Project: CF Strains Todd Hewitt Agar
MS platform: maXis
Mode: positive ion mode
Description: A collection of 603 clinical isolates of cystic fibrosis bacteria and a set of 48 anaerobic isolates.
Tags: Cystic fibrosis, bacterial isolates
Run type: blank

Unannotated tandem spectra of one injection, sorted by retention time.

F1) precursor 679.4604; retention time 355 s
m/z | intensity
679.4609 | 100
677.2745 | 7
622.4137 | 7
604.1056 | 9
588.9041 | 11
550.9611 | 11
545.2737 | 7
529.9023 | 7
527.0232 | 9
501.9319 | 9
495.8090 | 7
492.9050 | 7
489.3409 | 7
486.1973 | 7
480.5809 | 10
477.8697 | 9
476.9576 | 7
471.9605 | 7
440.8891 | 7
428.0071 | 9
416.8651 | 10
408.3007 | 9
394.8402 | 8
390.9314 | 11
352.0016 | 12
344.8437 | 7
297.9799 | 10
294.1830 | 8
275.2435 | 12
260.9488 | 8
227.0712 | 10
200.8968 | 9
175.0309 | 15
152.0676 | 9
135.0034 | 9
129.0983 | 11

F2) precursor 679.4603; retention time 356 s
m/z | intensity
679.4605 | 100
677.9119 | 10
677.7980 | 9
653.3303 | 10
636.9255 | 11
621.0067 | 9
603.0231 | 12
589.7475 | 12
580.8903 | 9
559.2849 | 9
550.7798 | 12
527.1060 | 11
508.9807 | 9
496.8016 | 9
494.9512 | 11
490.6837 | 12
489.0117 | 10
485.7465 | 9
484.8619 | 10
483.1955 | 9
483.0295 | 8
475.0368 | 12
469.4251 | 9
404.0224 | 10
392.9233 | 14
361.9288 | 9
358.3825 | 11
305.9148 | 12
304.9490 | 14
205.0319 | 8
186.9930 | 11
173.1165 | 10
151.0081 | 10
149.0092 | 11
117.1032 | 12
86.0955 | 13

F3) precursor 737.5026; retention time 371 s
m/z | intensity
737.4993 | 100
734.8358 | 15
733.0908 | 10
682.3136 | 10
665.0184 | 11
650.9952 | 9
643.0360 | 12
641.0715 | 11
578.8511 | 15
573.0164 | 9
572.9117 | 9
570.3024 | 18
562.0953 | 10
558.8245 | 12
546.0082 | 12
527.9645 | 18
478.2921 | 9
470.4595 | 13
448.6837 | 10
428.2504 | 14
418.8040 | 10
410.9689 | 9
395.7025 | 18
370.1249 | 9
362.8220 | 11
344.1837 | 11
344.1580 | 13
322.1646 | 12
306.9450 | 16
242.1884 | 13
228.1273 | 14
218.1413 | 14
213.9861 | 12
149.0286 | 12
149.0092 | 13
130.0829 | 14

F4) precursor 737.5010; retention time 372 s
m/z | intensity
737.4972 | 100
735.4497 | 6
716.5313 | 6
700.2931 | 8
633.0529 | 9
592.0541 | 7
586.9764 | 7
583.0288 | 8
541.0765 | 9
524.8216 | 9
517.8632 | 7
515.3058 | 7
509.2765 | 6
504.8716 | 6
491.9657 | 8
488.9323 | 8
453.1919 | 8
380.9807 | 6
380.9302 | 6
362.9088 | 9
354.2283 | 6
353.2599 | 6
344.1761 | 8
332.1639 | 7
316.1659 | 7
274.1234 | 6
269.1695 | 6
244.0977 | 6
213.1550 | 7
195.0039 | 7
184.0874 | 7
175.1302 | 8
157.1397 | 6
151.0276 | 8
117.0881 | 7
86.0973 | 10

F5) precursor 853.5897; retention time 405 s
m/z | intensity
853.5900 | 100
851.6059 | 8
851.3217 | 13
849.6578 | 10
811.0618 | 10
808.9966 | 10
807.9905 | 12
800.3574 | 11
788.0659 | 8
764.0757 | 9
761.0673 | 8
728.3833 | 10
727.7383 | 12
725.8959 | 9
717.0641 | 14
707.6145 | 7
706.0078 | 9
703.9124 | 7
674.5260 | 9
633.9190 | 11
627.6630 | 10
607.8649 | 12
571.0289 | 11
567.9264 | 9
497.7903 | 12
478.9922 | 9
474.7206 | 7
409.8091 | 9
353.2714 | 12
350.2588 | 8
329.1241 | 12
229.0500 | 9
206.9179 | 12
159.0069 | 12
133.9984 | 8
117.0882 | 12

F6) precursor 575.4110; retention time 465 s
m/z | intensity
575.4112 | 100
559.3308 | 12
503.2552 | 10
497.2482 | 10
495.1979 | 16
460.0815 | 9
435.2094 | 9
398.8754 | 10
395.9903 | 10
371.1536 | 9
368.9738 | 9
365.9557 | 10
361.2325 | 12
360.8926 | 14
356.1085 | 11
334.7699 | 9
328.9971 | 9
320.8913 | 9
302.7998 | 13
297.2389 | 9
295.3192 | 11
294.8787 | 11
268.0515 | 10
252.1700 | 13
232.2558 | 9
220.9716 | 9
216.0261 | 9
181.0546 | 10
165.0081 | 11
152.0797 | 10
151.0054 | 13
136.0050 | 12
129.1004 | 13
122.9481 | 13
86.0953 | 23
80.9454 | 13

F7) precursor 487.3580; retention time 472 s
m/z | intensity
487.3585 | 100
457.3777 | 13
449.0574 | 6
446.3822 | 7
430.3747 | 5
406.0939 | 8
387.2097 | 7
371.1573 | 5
356.9117 | 8
347.8215 | 6
342.8380 | 5
340.3029 | 5
325.2325 | 8
294.9605 | 7
254.0138 | 10
250.1442 | 6
240.9396 | 10
233.2201 | 4
226.0237 | 9
222.9143 | 8
211.0296 | 10
204.0534 | 10
200.8459 | 9
191.8379 | 8
186.9600 | 8
170.1056 | 8
164.9238 | 7
135.0030 | 8
130.8887 | 10
101.0581 | 11

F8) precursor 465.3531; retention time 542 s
m/z | intensity
465.3527 | 100
463.4048 | 5
445.3830 | 10
439.2788 | 11
422.2027 | 10
399.2803 | 7
357.0919 | 6
354.2389 | 13
353.2256 | 15
352.9118 | 7
334.2098 | 10
323.7964 | 5
313.1538 | 9
302.8204 | 11
268.8135 | 8
266.9979 | 5
252.8270 | 15
197.9628 | 12
184.8890 | 13
176.0658 | 10
145.1011 | 5
118.9841 | 12

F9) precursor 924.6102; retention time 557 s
m/z | intensity
923.0127 | 21
922.1587 | 9
922.0079 | 100
873.8909 | 10
794.7578 | 10
785.9053 | 7
781.5032 | 8
766.9391 | 10
698.9560 | 8
634.8785 | 7
627.5416 | 8
611.3037 | 9
607.5886 | 8
601.6447 | 7
600.7867 | 9
598.7420 | 8
593.5291 | 11
592.5258 | 8
591.5287 | 17
589.5112 | 8
546.9222 | 12
506.6857 | 8
480.2229 | 8
466.7014 | 8
454.8938 | 8
409.1562 | 9
392.0164 | 8
360.8659 | 15
310.9975 | 8
298.9617 | 7
286.8166 | 9
261.2632 | 10
162.0768 | 9
144.0660 | 11
115.0404 | 9
87.0441 | 7

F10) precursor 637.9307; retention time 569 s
m/z | intensity
637.9313 | 27
611.8511 | 29
535.3396 | 28
533.3241 | 25
502.6543 | 25
444.7299 | 24
434.8123 | 25
426.7336 | 21
413.2490 | 26
385.7568 | 21
385.3743 | 21
352.7970 | 23
340.7953 | 23
336.9258 | 26
301.2078 | 21
299.0209 | 24
294.8622 | 20
284.8187 | 57
281.2391 | 20
248.8542 | 29
235.1891 | 25
233.1686 | 21
229.1462 | 22
203.1263 | 57
201.1254 | 43
200.1165 | 76
184.8831 | 26
145.9048 | 24
138.0578 | 23
134.0902 | 21
133.0815 | 25
118.0927 | 27
115.0940 | 31
97.8547 | 26
87.0433 | 100
74.8874 | 26

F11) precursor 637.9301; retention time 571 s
m/z | intensity
637.9379 | 48
628.4783 | 52
593.5776 | 45
592.3771 | 40
590.3370 | 39
546.6304 | 78
545.6213 | 45
543.8906 | 59
475.2795 | 55
457.2799 | 100
430.8367 | 51
429.2866 | 39
405.8255 | 56
377.0208 | 58
346.7953 | 39
310.8363 | 40
305.9071 | 37
302.8080 | 37
301.1588 | 46
298.0276 | 42
264.2731 | 46
255.1334 | 52
254.8160 | 34
243.9389 | 39
233.1716 | 40
229.1439 | 57
203.1287 | 69
202.7973 | 36
201.1220 | 55
200.1208 | 49
175.1359 | 41
145.0812 | 48
117.0922 | 38
88.0467 | 50
87.0428 | 41
80.9471 | 45

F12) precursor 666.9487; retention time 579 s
m/z | intensity
665.1870 | 40
664.4661 | 65
649.4130 | 73
640.9199 | 44
608.3937 | 39
551.4881 | 45
533.3272 | 78
523.4695 | 69
515.3073 | 73
501.1130 | 39
500.9750 | 40
417.2376 | 42
345.2316 | 61
331.8849 | 42
287.1876 | 50
284.8056 | 59
262.1738 | 55
261.1711 | 82
258.1561 | 55
254.2501 | 47
233.2053 | 57
229.1490 | 40
226.9605 | 46
206.1349 | 52
205.1371 | 45
203.1326 | 89
200.1396 | 56
200.1199 | 100
175.1325 | 46
157.1222 | 48
118.0969 | 71
117.0902 | 49
110.0719 | 45
87.0431 | 74

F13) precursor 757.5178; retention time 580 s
m/z | intensity
757.5166 | 100
755.5275 | 26
702.2239 | 17
668.1837 | 19
662.4458 | 21
618.5111 | 19
608.4272 | 24
593.0452 | 21
591.4873 | 19
543.6590 | 22
513.4024 | 25
486.9555 | 19
443.0076 | 20
373.9931 | 19
372.2437 | 20
339.3246 | 21
331.7613 | 26
313.2102 | 23
291.2135 | 22
274.1855 | 20
252.8903 | 20
244.1626 | 27
233.1686 | 38
229.1517 | 22
215.1391 | 28
195.0068 | 29
187.1267 | 46
186.1237 | 21
184.0754 | 34
175.1297 | 42
157.1120 | 18
117.0931 | 32
81.0652 | 20

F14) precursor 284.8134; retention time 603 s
m/z | intensity
232.8835 | 9
216.9066 | 9
214.0801 | 12
206.1005 | 6
203.0836 | 8
202.0827 | 10
201.0839 | 12
200.0743 | 18
189.0771 | 15
188.0697 | 33
187.0597 | 28
186.0526 | 100
185.9043 | 6
184.8514 | 6
184.0657 | 7
176.0581 | 5
175.0605 | 50
174.0562 | 7
173.0587 | 6
172.0768 | 9
168.0765 | 10
162.0542 | 7
161.0486 | 10
160.0788 | 12
160.0410 | 9
156.0375 | 4
150.0932 | 10
147.0666 | 10
146.0598 | 9
142.0641 | 6
131.0458 | 9
129.0666 | 9
53.0355 | 5
52.0412 | 10
52.0011 | 7
46.9411 | 9

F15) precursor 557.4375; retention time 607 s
m/z | intensity
557.4384 | 100
554.8782 | 9
553.8391 | 6
536.3788 | 6
515.3094 | 9
488.9055 | 7
488.4221 | 7
417.0761 | 7
391.9106 | 8
382.7829 | 9
356.9195 | 8
352.8039 | 7
351.9941 | 6
343.2507 | 10
330.2063 | 8
324.0079 | 7
321.2370 | 6
309.1705 | 9
295.1520 | 6
290.8257 | 6
286.9549 | 8
285.8145 | 6
284.8084 | 13
282.8144 | 9
272.8589 | 7
270.2368 | 8
263.8566 | 7
222.9827 | 7
218.9138 | 8
177.0645 | 7
176.0660 | 8
166.8006 | 7
165.1104 | 8
160.0335 | 9
90.9770 | 9
87.0457 | 8

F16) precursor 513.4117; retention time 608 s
m/z | intensity
513.4151 | 100
510.3792 | 11
477.1143 | 10
473.3484 | 10
471.3978 | 14
469.3346 | 15
455.9725 | 12
443.3934 | 9
428.9910 | 13
426.7787 | 10
413.2812 | 11
400.1437 | 15
395.2713 | 14
381.8000 | 11
374.9825 | 9
371.1589 | 13
343.1259 | 11
336.8068 | 12
323.3073 | 14
303.1187 | 14
271.0318 | 14
244.0388 | 13
242.8353 | 18
228.2323 | 15
214.1460 | 10
185.8828 | 12
184.8902 | 18
176.0610 | 9
176.0399 | 16
174.9443 | 12
143.0137 | 12
136.9993 | 16
135.0194 | 12
121.1015 | 9
107.9682 | 12
89.0552 | 12

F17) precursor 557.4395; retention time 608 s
m/z | intensity
557.4436 | 100
554.8649 | 18
515.3102 | 13
513.3424 | 17
502.4002 | 12
493.0776 | 14
457.2766 | 12
417.2553 | 14
415.3773 | 12
415.2233 | 12
391.6750 | 19
386.1785 | 15
371.1543 | 17
352.7782 | 15
345.7750 | 12
341.2027 | 13
336.8615 | 12
327.2908 | 12
323.0071 | 13
303.8286 | 12
282.2968 | 12
271.2642 | 12
252.8655 | 14
244.8500 | 17
235.2012 | 13
227.0894 | 14
210.0810 | 18
207.9112 | 14
200.8688 | 32
186.9060 | 15
184.8895 | 12
176.0531 | 13
161.0185 | 14
134.0188 | 12
133.0906 | 12
90.9771 | 16

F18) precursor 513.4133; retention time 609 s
m/z | intensity
513.4102 | 100
510.3271 | 11
499.4015 | 8
499.0195 | 15
495.8361 | 8
475.3184 | 11
470.3116 | 10
469.2915 | 9
466.3119 | 9
456.1975 | 8
429.2835 | 9
415.8028 | 9
381.8194 | 9
372.3847 | 10
363.8109 | 9
358.8455 | 9
354.2621 | 14
345.1654 | 12
343.1259 | 8
316.1943 | 9
312.0263 | 12
310.8300 | 10
283.8120 | 9
257.2595 | 8
256.2625 | 19
253.1533 | 9
237.8427 | 9
233.0841 | 10
229.0349 | 10
216.9186 | 8
212.0971 | 11
205.0404 | 9
195.0429 | 9
184.8902 | 20
158.9667 | 12
89.0534 | 11

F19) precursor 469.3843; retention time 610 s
m/z | intensity
469.3867 | 100
467.4618 | 8
467.3973 | 12
467.3543 | 6
467.3096 | 12
466.5210 | 11
466.3492 | 8
454.7835 | 10
448.3456 | 6
429.3318 | 15
429.2988 | 7
428.2944 | 7
402.7795 | 9
381.8068 | 5
334.8096 | 6
324.2222 | 10
285.8208 | 10
284.8269 | 8
270.3116 | 8
270.2527 | 11
262.8594 | 13
217.1494 | 6
199.1365 | 7
198.9654 | 9
186.8885 | 11
184.9809 | 14
184.8878 | 23
181.0865 | 11
175.0491 | 6
163.0476 | 10
162.9103 | 12
162.0439 | 7
129.0326 | 7

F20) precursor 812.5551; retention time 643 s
m/z | intensity
812.5616 | 73
810.5618 | 41
810.0695 | 25
809.0739 | 28
773.0074 | 29
622.7951 | 25
587.5363 | 33
546.9225 | 27
521.8693 | 26
515.3204 | 24
461.8186 | 24
446.9158 | 25
436.9904 | 24
420.8886 | 24
418.0142 | 25
371.1689 | 27
345.2275 | 31
319.2115 | 39
287.6844 | 52
285.2063 | 33
250.7701 | 27
235.1581 | 38
234.1744 | 26
229.1419 | 28
221.1400 | 33
216.9269 | 38
215.1454 | 31
206.1403 | 28
203.1260 | 100
200.1200 | 75
157.1215 | 28
145.0892 | 31
101.0941 | 38
99.0775 | 33
88.0542 | 39
87.0433 | 78

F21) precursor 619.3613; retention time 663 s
m/z | intensity
619.3625 | 100
617.5798 | 27
617.4066 | 17
616.5770 | 19
616.4886 | 22
615.5757 | 18
574.3558 | 14
573.3672 | 16
565.5616 | 13
560.4955 | 20
559.5452 | 15
527.3405 | 21
519.0330 | 17
500.3455 | 13
418.9644 | 13
415.8249 | 25
413.8733 | 15
410.7570 | 14
400.1734 | 17
367.2142 | 14
340.8448 | 21
319.0446 | 15
310.8389 | 18
306.8735 | 19
275.0774 | 16
247.1373 | 16
243.9444 | 14
226.9535 | 33
163.9979 | 13
162.0504 | 15
158.9909 | 15
158.9608 | 15
142.0920 | 21
134.0135 | 17
120.0030 | 14
87.9737 | 17

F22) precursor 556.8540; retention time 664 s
m/z | intensity
554.8672 | 58
554.3843 | 52
553.8566 | 48
552.9208 | 56
533.3198 | 53
525.3615 | 44
518.9954 | 46
513.3876 | 63
507.5935 | 44
491.2893 | 50
451.4313 | 48
424.9267 | 43
410.8501 | 49
385.1579 | 50
358.9493 | 45
355.1386 | 41
353.1651 | 43
350.9271 | 52
350.8228 | 59
342.7637 | 46
327.2055 | 50
327.0125 | 47
326.8687 | 45
297.2724 | 46
268.9597 | 43
259.1687 | 59
255.9496 | 44
252.8770 | 46
241.2106 | 44
226.9498 | 100
216.9215 | 74
205.1050 | 47
202.8394 | 50
185.8901 | 50
175.0299 | 63
132.0989 | 51

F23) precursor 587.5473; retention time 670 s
m/z | intensity
587.5465 | 100
585.4785 | 3
546.0163 | 3
539.5415 | 3
532.5364 | 4
523.1280 | 3
455.3648 | 5
383.1166 | 3
382.7710 | 3
352.9083 | 4
348.3149 | 3
343.3352 | 3
336.0040 | 5
331.2112 | 5
322.2852 | 4
312.3067 | 3
300.3108 | 4
295.0869 | 3
287.9920 | 4
287.0289 | 3
227.9556 | 3
226.9525 | 4
218.9326 | 4
216.9504 | 3
199.1254 | 4
190.8947 | 4
176.0652 | 3
154.1213 | 4
138.9161 | 3
134.9984 | 4
117.0858 | 3
98.9153 | 4
97.0636 | 3
90.9751 | 6
82.9437 | 3
74.9180 | 3

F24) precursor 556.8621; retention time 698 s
m/z | intensity
554.8514 | 52
554.3795 | 24
515.0202 | 31
499.4019 | 24
492.0280 | 24
411.4005 | 22
355.0856 | 38
354.9850 | 23
354.8960 | 26
352.8977 | 45
349.1734 | 27
344.7706 | 22
336.9312 | 25
320.8637 | 23
300.0292 | 28
298.0216 | 22
285.1064 | 24
268.0132 | 26
256.9314 | 22
250.9978 | 24
226.9513 | 100
225.2361 | 26
222.8823 | 26
220.9337 | 23
216.9238 | 53
205.1289 | 23
202.1361 | 31
190.8898 | 26
177.1096 | 26
175.0342 | 23
174.9445 | 25
162.0495 | 26
162.0116 | 35
158.9622 | 26
148.9801 | 29
134.9942 | 30

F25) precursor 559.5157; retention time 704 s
m/z | intensity
559.5125 | 100
557.5037 | 10
518.9716 | 10
516.3167 | 12
515.3052 | 9
509.8459 | 9
479.8533 | 9
469.7001 | 9
457.2900 | 12
443.9288 | 9
421.2397 | 10
376.6931 | 9
324.9604 | 10
317.0428 | 11
300.3006 | 13
298.0228 | 14
296.8895 | 10
285.3005 | 13
281.3053 | 11
268.9409 | 12
252.9916 | 10
228.9623 | 9
226.9504 | 21
220.0506 | 9
216.9309 | 20
202.2006 | 10
176.0792 | 14
176.0607 | 12
162.9970 | 11
158.9633 | 18
157.0847 | 9
134.0176 | 13
101.9595 | 11
90.9751 | 15
82.9427 | 9
80.9508 | 10

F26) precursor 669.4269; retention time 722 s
m/z | intensity
667.7665 | 14
667.5867 | 11
667.4481 | 10
667.1040 | 11
663.1460 | 11
627.9893 | 11
626.7843 | 12
590.0369 | 13
537.9258 | 11
533.9587 | 10
502.8442 | 10
479.3299 | 10
476.1579 | 10
468.0332 | 12
433.7585 | 11
431.9138 | 13
430.9292 | 17
400.8266 | 10
392.8943 | 12
362.9150 | 10
330.9792 | 10
330.9358 | 10
330.0431 | 12
328.0021 | 14
326.9912 | 12
312.0358 | 11
294.9841 | 10
294.9533 | 9
258.1809 | 14
229.9496 | 12
226.9838 | 12
226.9502 | 100
201.1246 | 11
176.0604 | 12
175.0361 | 12
158.9611 | 11

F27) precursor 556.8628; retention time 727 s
m/z | intensity
555.3295 | 23
555.0626 | 22
554.8765 | 30
554.4471 | 27
554.3883 | 27
553.8433 | 23
553.3516 | 58
539.3264 | 21
513.0800 | 26
511.4332 | 22
499.3845 | 21
493.2330 | 25
418.9755 | 32
394.7228 | 24
387.9000 | 28
352.9431 | 26
352.8935 | 34
320.9565 | 23
318.9972 | 24
303.9643 | 25
286.9895 | 24
285.1066 | 25
270.9766 | 24
268.9548 | 26
226.9505 | 100
226.2309 | 22
218.9174 | 42
216.9221 | 90
200.9577 | 27
158.9663 | 25
157.0802 | 23
149.0167 | 23
135.0012 | 45
90.9754 | 31
87.0445 | 38
80.9492 | 27

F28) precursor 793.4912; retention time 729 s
m/z | intensity
793.4865 | 100
676.9870 | 16
655.3351 | 19
615.1020 | 17
519.9022 | 15
452.9899 | 16
452.9518 | 15
445.7836 | 17
436.9506 | 16
420.8829 | 23
419.0001 | 16
398.8452 | 20
395.9404 | 15
380.3184 | 16
366.9580 | 18
364.9766 | 14
362.9223 | 24
360.7580 | 16
352.8998 | 19
319.0151 | 16
312.0410 | 17
311.9286 | 18
294.9423 | 26
294.1805 | 15
292.9236 | 14
285.1101 | 14
243.9803 | 15
226.9526 | 74
216.9283 | 19
201.1088 | 15
190.0861 | 16
186.1191 | 21
177.1366 | 16
174.9473 | 16
133.0863 | 18
87.0445 | 20

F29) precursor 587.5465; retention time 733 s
m/z | intensity
587.5455 | 100
585.5314 | 17
565.8136 | 9
519.2744 | 8
505.0089 | 8
449.0234 | 9
424.4276 | 11
423.1671 | 8
380.9914 | 9
379.1582 | 7
377.0129 | 9
365.9173 | 10
364.0411 | 8
349.1684 | 11
334.1660 | 7
332.8699 | 10
324.0396 | 11
315.7482 | 8
293.2319 | 7
287.8274 | 10
274.0964 | 10
226.9570 | 18
218.9252 | 11
216.9277 | 10
184.9836 | 11
184.8924 | 16
176.0677 | 10
175.0332 | 19
173.0479 | 9
163.0011 | 10
162.0459 | 16
159.9679 | 12
158.9606 | 10
148.9311 | 9
90.9853 | 10
80.0677 | 8

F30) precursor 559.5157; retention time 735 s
m/z | intensity
559.5150 | 100
557.4930 | 10
557.4333 | 14
551.5291 | 9
516.3109 | 8
515.4260 | 7
515.3113 | 9
512.9152 | 9
496.9947 | 8
464.3589 | 11
354.0102 | 7
353.7932 | 9
349.1830 | 7
336.9333 | 11
323.9964 | 7
323.2454 | 10
320.8587 | 10
309.8867 | 10
282.2424 | 9
236.9934 | 7
226.9574 | 20
217.2751 | 11
216.9209 | 10
211.0986 | 7
204.0645 | 6
176.0709 | 8
172.0398 | 15
162.0474 | 26
156.9797 | 11
151.1199 | 13
147.0061 | 8
90.9758 | 12
49.0048 | 8

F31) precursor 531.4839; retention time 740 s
m/z | intensity
531.4834 | 100
529.4166 | 5
529.3408 | 8
517.3824 | 7
493.3410 | 8
493.2881 | 5
486.3542 | 5
471.1437 | 5
463.1905 | 6
427.1594 | 4
347.1319 | 5
346.8727 | 5
339.1741 | 5
329.2347 | 5
318.7827 | 5
275.2693 | 5
271.9875 | 7
268.9959 | 6
258.9226 | 5
226.9516 | 8
216.0112 | 5
208.8892 | 6
202.9869 | 4
200.9499 | 5
198.8616 | 7
190.0467 | 5
184.8880 | 13
174.0457 | 6
162.0514 | 4
160.0332 | 4
159.9628 | 7
158.9610 | 19
145.1010 | 6
135.0047 | 7
132.9641 | 5
90.9750 | 9

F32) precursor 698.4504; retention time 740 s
m/z | intensity
696.7132 | 15
641.5928 | 14
633.0812 | 20
631.7964 | 14
600.4990 | 16
577.5059 | 27
496.9861 | 15
494.7904 | 14
463.8838 | 18
446.8103 | 14
430.9095 | 16
429.9167 | 17
424.9723 | 14
422.8930 | 15
420.8882 | 16
411.8707 | 14
373.0782 | 17
371.1149 | 21
364.7924 | 14
363.9728 | 14
362.9673 | 16
362.9199 | 26
352.8929 | 20
311.9305 | 14
306.8777 | 14
293.0310 | 13
247.1128 | 15
227.9554 | 14
226.9779 | 15
226.9507 | 100
175.0358 | 14
158.9675 | 14
156.0248 | 15
145.1010 | 14
135.0018 | 16
131.0319 | 35

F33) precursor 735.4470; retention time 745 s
m/z | intensity
735.4479 | 34
733.5437 | 10
733.2119 | 13
732.8513 | 9
731.4581 | 10
669.9208 | 10
652.0837 | 10
555.8376 | 10
510.9992 | 11
489.8105 | 10
480.2531 | 10
462.9080 | 9
410.9392 | 10
405.8612 | 12
399.2283 | 12
366.9941 | 15
364.9519 | 10
364.8928 | 10
362.9234 | 18
359.9900 | 13
353.9093 | 10
329.8048 | 15
325.9066 | 9
312.0450 | 10
311.7479 | 9
310.9973 | 12
290.9418 | 13
243.9449 | 10
227.9511 | 10
226.9489 | 100
208.8978 | 10
194.0413 | 10
159.9703 | 13
158.9627 | 11
132.9824 | 10
90.9750 | 12

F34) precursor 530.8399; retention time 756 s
m/z | intensity
490.1099 | 9
448.9561 | 13
446.2349 | 11
437.4556 | 10
393.0995 | 11
365.9287 | 14
362.9269 | 15
329.0333 | 11
326.9878 | 13
326.9483 | 11
311.9306 | 12
256.9178 | 10
251.0189 | 10
239.1561 | 12
228.9500 | 14
227.9584 | 13
226.9767 | 12
226.9495 | 100
226.8911 | 10
216.9267 | 16
200.9494 | 14
190.9715 | 10
190.8946 | 15
190.0166 | 11
177.0537 | 14
176.0650 | 13
174.9833 | 17
172.0400 | 14
160.0408 | 13
158.9651 | 43
146.0965 | 15
142.8968 | 11
128.9467 | 11
107.9691 | 10
90.9755 | 22

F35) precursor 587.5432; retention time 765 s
m/z | intensity
587.5449 | 100
585.2496 | 10
584.5140 | 10
566.3836 | 12
506.9744 | 10
473.1765 | 11
460.3223 | 27
459.3185 | 10
428.8934 | 9
395.9804 | 13
394.2180 | 9
381.0015 | 11
364.9885 | 9
358.9409 | 13
355.2932 | 13
354.9511 | 12
338.9824 | 12
284.0110 | 9
256.9677 | 10
256.9008 | 10
232.8974 | 10
227.9566 | 11
226.9481 | 12
226.9172 | 10
218.9165 | 10
213.0579 | 13
197.9172 | 11
193.0339 | 10
190.8663 | 10
184.9179 | 10
184.8828 | 9
176.0641 | 16
162.1141 | 13
158.9630 | 11
132.9865 | 12
90.9752 | 21

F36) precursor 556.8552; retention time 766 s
m/z | intensity
554.3709 | 58
517.3578 | 38
515.4153 | 37
515.3521 | 31
513.6702 | 31
451.5273 | 37
447.0271 | 28
421.2333 | 33
360.9965 | 33
355.1845 | 30
352.7870 | 35
329.1108 | 28
288.9470 | 40
288.1265 | 37
286.0482 | 29
284.8089 | 27
247.0744 | 33
227.9523 | 32
226.9577 | 91
218.9172 | 27
217.0752 | 28
216.9188 | 100
205.8055 | 35
184.9833 | 37
175.0404 | 48
174.9537 | 28
165.0150 | 48
162.0483 | 32
160.0351 | 31
158.9637 | 54
148.0027 | 48
134.0915 | 29
109.1036 | 30
90.9742 | 71
87.0438 | 35
80.9521 | 35

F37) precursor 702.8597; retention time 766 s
m/z | intensity
699.8572 | 12
699.4880 | 13
567.4107 | 11
565.5040 | 9
563.5046 | 11
563.4767 | 9
563.3692 | 11
532.3319 | 14
477.2718 | 9
433.0162 | 11
426.9894 | 12
421.2333 | 10
403.9316 | 9
399.1991 | 10
392.7668 | 11
362.9266 | 11
358.9786 | 9
355.0684 | 13
329.2371 | 9
312.0294 | 9
294.9408 | 9
261.0115 | 10
255.0910 | 13
228.9581 | 9
226.9487 | 100
208.8856 | 10
206.9049 | 10
200.9520 | 9
187.1086 | 14
176.0683 | 14
158.9618 | 34
157.1212 | 9
133.0828 | 11
107.9624 | 9
99.8900 | 13
90.9731 | 33

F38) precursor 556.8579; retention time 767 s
m/z | intensity
554.3568 | 24
536.3403 | 20
525.8264 | 19
471.3329 | 19
411.2732 | 20
397.0580 | 25
371.2177 | 20
356.9822 | 21
354.8070 | 20
341.8993 | 21
320.9795 | 26
318.9988 | 22
314.9251 | 20
311.2993 | 24
306.1986 | 32
302.8302 | 21
294.9087 | 22
288.9916 | 21
286.9843 | 20
284.8062 | 34
282.9674 | 22
226.9501 | 100
224.0639 | 21
219.0249 | 20
218.0140 | 28
217.0172 | 26
216.9203 | 72
210.0484 | 19
191.0288 | 24
184.9751 | 24
176.0649 | 40
158.9650 | 22
147.0060 | 22
133.9768 | 24
90.9749 | 23
54.0243 | 19

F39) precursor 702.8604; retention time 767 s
m/z | intensity
699.4628 | 11
633.4455 | 11
613.3391 | 10
509.0053 | 16
506.3312 | 11
501.1511 | 10
500.9909 | 11
473.8351 | 10
464.9671 | 11
434.9637 | 11
434.9098 | 10
372.7898 | 11
366.9556 | 10
362.9225 | 17
352.8999 | 11
348.9413 | 10
318.9917 | 12
312.0231 | 12
298.0211 | 28
284.9069 | 11
282.3090 | 12
260.9029 | 13
243.1906 | 10
226.9496 | 100
216.9527 | 11
216.9176 | 13
204.0643 | 11
194.0161 | 12
177.0984 | 11
160.0984 | 14
158.9600 | 15
133.0907 | 16
113.1334 | 9
113.0573 | 13
90.9774 | 14
61.9397 | 14

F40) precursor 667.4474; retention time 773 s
m/z | intensity
665.3685 | 12
645.5727 | 12
626.3922 | 12
599.4479 | 11
498.9075 | 11
488.3296 | 12
464.9485 | 11
448.2996 | 13
445.9456 | 13
439.8750 | 11
430.9105 | 12
379.2282 | 15
363.9201 | 13
362.9211 | 51
342.9633 | 11
320.8593 | 11
302.2051 | 17
294.9367 | 14
288.1852 | 14
256.9658 | 11
247.8324 | 18
244.1657 | 12
234.1745 | 11
233.1716 | 17
228.9502 | 15
226.9495 | 100
216.9220 | 13
204.1330 | 14
203.1324 | 12
200.9530 | 11
200.1254 | 11
176.0580 | 11
159.9655 | 11
157.0996 | 15
135.0030 | 14
87.0535 | 13
